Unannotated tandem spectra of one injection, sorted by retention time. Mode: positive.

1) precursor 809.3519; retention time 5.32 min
  89.0600,142
  198.9652,297
  242.9552,147
  311.0897,145
  355.0791,123
  397.2635,79
  403.2650,82
  417.7188,77
  467.2053,999
  530.8896,86

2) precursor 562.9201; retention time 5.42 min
  57.0703,45
  81.0701,31
  89.0599,33
  125.0963,37
  175.0391,148
  217.0861,185
  217.9227,34
  227.1277,47
  372.8219,999
  562.9214,90

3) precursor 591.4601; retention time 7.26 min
  59.0497,66
  59.9145,53
  277.2339,70
  335.1840,107
  335.2204,361
  343.1671,90
  591.4656,999

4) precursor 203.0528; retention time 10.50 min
  84.9600,66
  87.9288,65
  192.9112,96
  198.0340,64
  203.0529,999

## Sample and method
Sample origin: Homo sapiens
MS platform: Q Exactive
Time: day 2
Extract: ethanol-water (9:1)
Material: feces swab
Clinical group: Staphylococcus aureus device infection
Method: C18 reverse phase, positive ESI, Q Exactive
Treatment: bacteriophage therapy with antibiotics
Title: Bacteriophage
Keywords: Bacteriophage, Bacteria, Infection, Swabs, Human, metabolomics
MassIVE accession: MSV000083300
